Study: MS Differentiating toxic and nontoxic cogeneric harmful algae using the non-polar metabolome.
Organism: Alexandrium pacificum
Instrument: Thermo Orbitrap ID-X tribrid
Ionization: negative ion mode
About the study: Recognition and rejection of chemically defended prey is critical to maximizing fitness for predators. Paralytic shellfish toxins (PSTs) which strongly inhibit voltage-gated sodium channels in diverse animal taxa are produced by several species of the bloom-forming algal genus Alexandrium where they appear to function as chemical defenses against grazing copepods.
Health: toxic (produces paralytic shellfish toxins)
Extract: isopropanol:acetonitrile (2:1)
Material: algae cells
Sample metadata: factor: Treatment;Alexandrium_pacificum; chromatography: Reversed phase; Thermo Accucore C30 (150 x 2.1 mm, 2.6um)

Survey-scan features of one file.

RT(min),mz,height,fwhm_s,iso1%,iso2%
3.91,738.532,3.0e5,4,56,-
3.91,649.468,3.0e5,3,32,-
3.91,481.427,2.8e5,4,32,-
3.91,551.506,2.3e5,4,37,-
3.91,671.510,2.2e5,6,54,-
3.91,605.551,2.2e5,6,52,-
3.91,621.546,2.1e5,9,50,-
3.91,717.474,1.9e5,2,38,-
3.91,451.416,1.9e5,3,30,-
3.91,875.562,1.9e5,3,41,-
3.91,585.328,1.7e5,4,-,-
3.91,859.667,1.5e5,11,-,-
3.91,1047.647,1.3e5,4,88,-
3.91,579.499,1.2e5,5,-,-
3.91,719.619,1.1e5,4,-,-
3.92,586.484,6.2e5,4,39,-
3.92,772.558,4.9e5,4,41,-
3.92,700.477,3.7e5,3,-,-
3.92,736.493,2.6e5,4,56,-
3.92,695.445,2.4e5,4,50,35
3.92,669.450,2.1e5,12,-,-
3.92,565.520,1.9e5,9,-,-
3.92,1043.561,1.8e5,4,90,-
3.92,609.521,1.5e5,4,-,-
3.92,577.520,1.3e5,5,-,-
3.92,1393.943,1.3e5,3,100,-
3.92,677.572,1.3e5,5,-,-
3.92,691.588,1.2e5,9,-,-
3.92,817.468,1.1e5,2,-,-
3.92,607.530,1.1e5,11,-,-
3.93,819.451,2.8e5,3,42,-
3.93,679.588,1.7e5,12,-,-
3.93,745.511,1.5e5,4,-,-
3.93,811.475,1.4e5,3,-,-
3.93,721.635,1.4e5,13,-,-
3.93,624.457,1.3e5,4,-,-
3.93,453.432,1.2e5,5,-,-
3.93,439.416,1.2e5,8,-,-
3.94,623.562,4.2e5,6,-,-
3.94,622.460,3.0e5,4,-,-
3.94,1013.513,2.7e5,4,71,-
3.94,746.467,2.4e5,3,45,-
3.94,861.517,2.2e5,3,58,-
3.94,1276.939,1.4e5,3,104,-
3.94,1616.132,1.3e5,3,-,-
3.95,638.500,3.3e5,4,41,-
3.95,862.626,2.6e5,4,54,-
3.95,1433.001,2.5e5,3,81,44
3.95,1203.954,2.2e5,3,82,-
3.95,469.402,1.7e5,3,29,-
3.95,684.449,1.7e5,5,50,-
3.95,231.932,1.4e5,9,-,-
3.95,1561.030,1.2e5,2,-,-
3.96,883.519,5.8e5,5,53,-
3.96,674.476,3.5e5,4,-,-
3.96,851.509,1.3e5,3,-,-
3.96,969.511,1.3e5,4,-,-
3.96,915.457,1.1e5,3,-,-
3.97,1632.071,2.4e5,3,123,62
3.97,871.558,1.9e5,4,56,-
3.97,632.439,1.2e5,6,-,-
3.97,745.541,2.5e5,4,-,-
3.98,996.657,5.4e5,4,58,23
3.98,1040.901,4.4e5,3,62,24
3.98,772.513,3.0e5,5,53,-
3.98,635.537,2.5e5,5,32,-
3.98,1239.972,1.7e5,4,106,49
3.98,750.552,1.3e5,4,-,-
3.98,710.465,1.3e5,4,-,-
3.99,583.414,7.2e5,4,25,-
3.99,651.484,2.2e5,5,49,-
3.99,1107.318,2.1e5,4,-,-
3.99,786.529,2.1e5,4,45,28
3.99,1021.892,1.7e5,3,68,-
3.99,807.793,1.3e5,2,-,-
3.99,423.007,1.1e5,36,-,-
3.99,700.516,1.1e5,5,-,-
4.00,909.580,7.0e5,4,56,18
4.00,712.492,6.8e5,4,40,11
4.00,835.569,5.6e5,5,45,15
4.00,1066.917,2.9e5,4,71,29
4.00,501.396,2.9e5,4,37,-
4.00,771.518,2.4e5,4,-,-
4.00,383.353,2.4e5,4,-,-
4.00,864.546,2.3e5,4,54,-
4.00,790.561,2.0e5,3,40,-
4.00,825.540,1.8e5,5,71,41
4.00,486.428,1.5e5,4,43,-
4.00,883.848,1.2e5,3,73,-
4.00,815.641,1.1e5,7,-,-
4.00,661.577,1.1e5,10,-,-
4.01,841.547,6.5e5,4,59,18
4.01,725.481,5.6e5,4,52,-
4.01,1054.917,4.0e5,4,79,28
4.01,700.492,3.0e5,5,-,-
4.01,985.519,2.5e5,5,73,-
4.01,1105.913,1.9e5,3,58,-
4.01,679.526,1.7e5,9,57,-
4.01,911.482,1.6e5,3,59,-
4.01,982.490,1.5e5,3,-,-
4.01,681.473,1.3e5,4,-,-
4.01,573.417,1.2e5,5,-,-
4.01,535.511,1.2e5,11,-,-
4.02,715.500,3.2e5,5,47,103
4.02,699.465,2.9e5,5,61,-
4.02,537.426,2.0e5,4,-,-
4.02,1079.955,1.5e5,3,48,-
4.02,981.487,1.4e5,5,-,-
4.02,889.578,1.3e5,3,62,-
4.02,159.975,1.3e5,6,-,-
4.03,655.515,4.2e5,5,51,-
4.03,648.453,3.8e5,3,-,-
4.03,668.493,3.6e5,4,-,-
4.03,912.582,3.2e5,4,40,27
4.03,637.577,3.1e5,22,-,-
4.03,949.570,2.4e5,4,52,19
4.03,547.511,1.2e5,3,-,-
4.03,710.558,1.2e5,3,-,-
4.04,1080.933,5.3e5,3,81,22
4.04,607.567,5.0e5,6,41,-
4.04,816.576,3.5e5,5,61,-
4.04,705.542,2.3e5,7,53,-
4.04,724.482,1.7e5,6,-,-
4.04,173.435,1.5e5,14,-,-
4.06,551.542,1.6e5,13,-,-
4.06,622.586,1.4e5,7,-,-
4.07,197.808,5.1e5,2,-,-
4.07,1451.016,2.1e5,4,87,51
4.08,797.516,4.0e5,5,23,-
4.08,521.459,2.5e5,6,51,-
4.08,798.573,2.3e5,6,40,-
4.08,1610.019,1.9e5,4,122,70
4.08,863.508,1.5e5,7,-,-
4.08,653.500,1.5e5,6,-,-
4.09,1593.112,3.7e5,4,114,48
4.09,465.432,2.1e5,10,-,-
4.09,173.435,1.6e5,8,-,-
4.09,619.567,5.4e5,8,43,-
4.09,621.582,2.8e5,7,-,-
4.09,651.593,1.9e5,20,-,-
4.09,929.490,1.6e5,7,-,-
4.09,925.621,1.2e5,5,78,-
4.09,1155.930,1.2e5,2,106,-
4.10,955.508,5.8e5,4,72,-
4.10,649.484,1.4e5,4,66,-
4.11,195.811,4.5e5,4,-,-
4.11,199.805,3.1e5,7,-,-
4.11,873.537,2.9e5,4,58,-
4.11,675.484,2.6e5,5,37,-
4.11,1481.011,1.3e5,3,-,-
4.12,714.531,6.1e5,4,53,-
4.12,495.454,4.0e5,3,26,-
4.12,551.469,2.0e5,4,30,-
4.12,972.506,2.0e5,4,-,-
4.12,1531.087,1.7e5,3,87,87
4.12,638.581,1.4e5,27,-,-
4.12,516.428,1.2e5,4,-,-
4.13,1417.982,4.8e5,4,99,55
4.13,1011.672,2.8e5,4,68,39
4.13,971.503,1.8e5,4,-,-
4.13,1213.903,1.2e5,3,79,-
4.13,553.428,1.2e5,6,37,-
4.14,586.484,6.6e5,3,32,-
4.14,721.460,3.8e5,4,40,29
4.14,172.830,2.8e5,3,-,-
4.14,751.496,2.0e5,4,-,-
4.14,817.657,1.8e5,4,-,-
4.14,1445.976,1.4e5,3,87,-
4.14,707.489,1.3e5,4,-,-
4.14,623.598,1.2e5,4,-,-
4.15,170.833,4.4e5,3,-,-
4.15,1571.055,3.6e5,3,70,41
4.15,825.546,3.0e5,4,-,-
4.15,168.836,2.3e5,3,-,-
4.15,1041.545,1.2e5,9,-,-
4.16,622.460,3.4e5,4,32,37
4.16,887.518,2.2e5,4,50,-
4.16,1600.078,1.8e5,3,72,-
4.16,776.532,1.7e5,4,57,-
4.16,700.475,1.6e5,3,-,-
4.16,1597.070,1.5e5,3,98,-
4.16,1034.525,1.2e5,4,-,-
4.17,812.509,2.3e5,4,-,-
4.17,845.467,1.9e5,5,58,-
4.17,746.467,1.6e5,4,-,-
4.17,889.549,1.1e5,4,66,-
4.18,890.525,4.6e5,4,59,-
4.18,762.508,4.5e5,4,52,-
4.18,858.610,3.3e5,4,59,-
4.18,702.531,2.0e5,5,48,-
4.18,936.515,1.8e5,3,63,-
4.19,788.524,7.3e5,4,47,13
4.19,700.477,1.7e5,3,-,-
4.20,758.579,1.6e5,7,54,-
4.21,932.647,5.1e5,4,75,23
4.21,662.476,2.8e5,5,40,-
4.21,870.593,2.6e5,4,48,-
4.21,699.465,2.4e5,3,-,-
4.21,804.509,1.4e5,4,80,-
4.22,734.467,4.5e5,5,46,-
4.22,847.558,3.1e5,5,49,-
4.22,758.519,2.8e5,3,-,-
4.22,838.569,2.5e5,4,42,-
4.22,575.486,2.3e5,3,-,-
4.22,816.576,2.0e5,5,58,-
4.22,673.449,1.8e5,6,40,-
4.22,771.518,1.7e5,6,-,-
4.22,724.573,1.6e5,4,41,-
4.22,878.561,1.4e5,3,-,-
4.22,645.450,1.3e5,10,-,-
4.23,701.480,6.8e5,4,39,-
4.23,610.460,5.9e5,4,39,38
4.23,649.468,1.9e5,4,-,-
4.23,700.484,1.6e5,4,-,-
4.23,637.479,1.4e5,7,44,-
4.24,727.515,4.5e5,5,66,-
4.24,743.532,1.8e5,5,44,-
4.25,945.577,5.1e5,4,64,21
4.25,535.474,3.5e5,6,36,-
4.25,495.454,2.6e5,4,39,-
4.25,495.443,2.3e5,6,40,-
4.25,779.604,2.1e5,4,61,-
4.25,772.522,1.1e5,5,-,-
4.25,248.961,1.1e5,4,-,-
4.26,1369.981,6.8e5,3,86,46
4.26,697.460,5.1e5,4,49,-
4.26,674.468,4.0e5,5,-,-
4.26,767.532,3.0e5,4,57,-
4.26,465.432,2.4e5,4,30,-
4.26,551.533,1.6e5,5,-,-
4.26,917.544,1.4e5,3,47,-
4.26,657.473,1.1e5,4,-,-
4.26,661.460,1.1e5,4,-,-
4.27,787.514,5.2e5,4,-,-
4.27,760.513,4.8e5,4,44,-
4.27,631.458,2.0e5,3,-,-
4.27,841.599,1.1e5,6,-,-
4.28,911.520,2.6e5,3,43,-
4.28,789.510,1.8e5,4,52,-
4.28,717.540,1.8e5,7,-,-
4.28,819.484,1.3e5,5,-,-
4.28,519.027,1.3e5,7,-,-
4.28,1397.974,1.3e5,4,109,-
4.28,815.641,1.3e5,6,55,-
4.28,828.621,1.3e5,5,-,-
4.28,284.997,1.1e5,13,-,-
4.29,821.467,3.4e5,6,54,-
4.29,633.582,1.9e5,9,54,-
4.29,777.589,1.6e5,7,-,-
4.29,1251.942,1.4e5,3,-,-
4.29,949.620,1.2e5,9,-,-
4.30,806.542,3.0e5,4,46,-
4.30,565.556,2.6e5,6,41,-
4.30,656.493,2.6e5,4,-,-
4.30,693.542,1.2e5,7,-,-
4.31,1423.054,3.7e5,3,119,41
4.31,1121.334,2.7e5,5,47,-
4.31,1333.001,2.3e5,3,99,50
4.31,1065.635,1.7e5,4,72,-
4.31,227.181,1.4e5,6,-,-
4.32,927.636,2.5e5,4,50,-
4.32,760.522,1.7e5,4,-,-
4.32,677.499,1.4e5,4,-,-
4.32,1623.158,1.3e5,3,135,-
4.33,1272.016,2.5e5,3,78,-
4.33,830.592,1.7e5,6,63,-
4.33,1342.025,6.0e5,4,100,36
4.33,714.508,4.5e5,4,39,-
4.33,197.808,3.6e5,3,-,-
4.33,195.811,2.4e5,4,-,-
4.33,199.805,1.7e5,3,-,-
4.33,636.476,1.5e5,3,-,-
4.33,770.434,1.4e5,2,-,-
4.33,1321.069,1.3e5,3,83,-
4.33,1364.007,1.1e5,3,120,-
4.34,299.099,4.3e5,20,-,-
4.34,467.448,2.3e5,9,28,-
4.34,951.636,2.1e5,5,63,-
4.34,806.484,1.8e5,5,-,-
4.34,173.436,1.5e5,12,-,-
4.34,721.635,1.2e5,21,-,-
4.35,677.608,7.0e5,12,39,14
4.35,170.833,4.5e5,6,-,-
4.35,739.499,4.3e5,6,24,-
4.35,172.830,3.2e5,4,-,-
4.35,702.531,2.5e5,4,72,-
4.35,823.558,2.2e5,4,49,-
4.35,509.459,2.0e5,12,-,-
4.35,174.829,1.6e5,3,-,-
4.35,521.470,1.5e5,6,53,-
4.35,714.494,1.4e5,5,-,-
4.35,691.661,1.2e5,6,-,-
4.36,632.456,6.0e5,4,41,-
4.36,933.539,2.8e5,5,66,22
4.36,600.499,2.7e5,5,40,-
4.36,1241.933,2.4e5,4,93,39
4.36,481.463,2.3e5,6,42,-
4.36,1041.545,1.7e5,3,60,-
4.36,483.454,1.7e5,4,-,-
4.36,761.594,1.5e5,4,42,-
4.36,172.832,1.4e5,5,-,-
4.36,651.531,1.3e5,3,-,-
4.36,689.645,1.2e5,7,-,-
4.37,749.473,3.0e5,4,55,-
4.37,1498.006,2.6e5,3,86,-
4.37,168.836,2.5e5,6,-,-
4.37,713.492,1.4e5,6,-,-
4.37,273.187,1.4e5,7,-,-
4.37,607.530,1.2e5,12,-,-
4.38,611.453,3.7e5,6,-,-
4.38,255.233,2.8e5,5,19,-
4.38,1239.917,1.5e5,2,99,-
4.38,647.598,1.4e5,7,44,-
4.38,1524.005,1.2e5,4,99,53
4.39,743.532,6.0e5,6,53,20
4.39,869.499,2.8e5,3,47,-
4.39,774.495,1.9e5,4,57,-
4.39,764.511,1.4e5,5,-,-
4.39,761.667,1.1e5,20,-,-
4.40,705.531,2.2e5,4,59,-
4.40,614.498,1.4e5,6,-,-
4.40,911.641,1.3e5,4,61,-
4.42,1355.000,2.9e5,3,66,33
4.42,1260.016,2.1e5,9,92,-
4.42,1347.958,1.3e5,3,79,-
4.42,664.516,1.3e5,7,-,-
4.42,734.499,1.3e5,8,-,-
4.42,843.615,1.1e5,7,-,-
4.43,660.501,7.3e5,4,35,15
4.43,650.468,5.8e5,4,-,-
4.43,658.472,4.9e5,5,44,-
4.43,663.593,3.0e5,19,39,-
4.43,721.502,2.9e5,4,43,-
4.43,772.522,2.8e5,4,-,-
4.43,728.547,2.5e5,4,51,-
4.43,173.435,2.4e5,8,-,-
4.43,1287.035,2.1e5,6,54,-
4.43,659.505,1.5e5,8,-,-
4.44,1118.934,4.0e5,7,77,-
4.44,1099.664,2.6e5,3,70,-
4.44,479.448,2.2e5,9,37,-
4.44,766.505,1.2e5,4,-,-
4.44,1438.070,1.2e5,3,-,-
4.44,1185.994,4.8e5,4,97,37
4.44,345.104,1.9e5,4,-,-
4.44,1184.997,1.2e5,3,-,-
4.44,552.465,1.1e5,4,-,-
4.45,1286.032,2.6e5,5,-,-
4.45,636.277,2.5e5,3,33,-
4.46,746.488,3.4e5,6,38,-
4.46,677.547,3.0e5,9,57,-
4.46,731.522,2.6e5,5,-,-
4.46,689.511,2.4e5,6,53,-
4.46,754.493,1.3e5,3,-,-
4.46,1437.066,1.2e5,3,-,-
4.47,1213.984,5.4e5,3,64,-
4.47,798.537,5.0e5,5,44,18
4.47,1337.026,4.5e5,4,82,36
4.47,985.519,4.1e5,7,79,-
4.47,841.521,3.8e5,4,44,-
4.47,749.524,2.9e5,7,-,-
4.47,915.546,2.3e5,5,70,-
4.47,688.425,2.3e5,3,-,-
4.47,689.547,2.0e5,5,-,-
4.47,1125.680,1.8e5,5,59,-
4.47,170.833,1.8e5,3,-,-
4.47,755.531,1.6e5,8,-,-
4.47,172.830,1.6e5,2,-,-
4.47,706.436,1.2e5,6,-,-
4.48,837.529,2.5e5,4,54,-
4.48,1039.595,2.1e5,3,40,-
4.48,630.487,1.9e5,3,-,-
4.48,815.506,1.7e5,5,-,-
4.48,1202.749,1.7e5,4,-,-
4.49,367.264,4.5e5,4,-,-
4.49,969.524,2.2e5,3,-,-
4.49,325.184,1.9e5,2,-,-
4.49,537.490,1.3e5,11,-,-
4.49,632.489,1.2e5,4,-,-
4.49,749.666,1.2e5,7,-,-
4.49,551.506,1.1e5,12,-,-
4.50,928.834,3.1e5,3,51,-
4.50,485.274,1.9e5,3,-,-
4.50,621.429,1.6e5,3,-,-
4.50,732.525,1.5e5,8,-,-
4.50,522.363,1.5e5,4,-,-
4.50,1017.649,1.2e5,4,-,-
4.50,1371.028,1.2e5,3,72,-
4.50,992.637,1.2e5,4,-,-
4.50,440.253,1.1e5,3,-,-
4.51,703.563,7.2e5,4,50,-
4.51,648.448,4.6e5,3,14,26
4.51,963.585,4.3e5,3,74,-
4.51,505.351,4.0e5,3,27,-
4.51,691.563,3.6e5,6,39,23
4.51,649.614,3.4e5,6,43,-
4.51,903.636,2.8e5,3,50,-
4.51,735.651,2.6e5,6,35,-
4.51,649.441,2.4e5,3,48,-
4.51,523.359,2.3e5,3,-,-
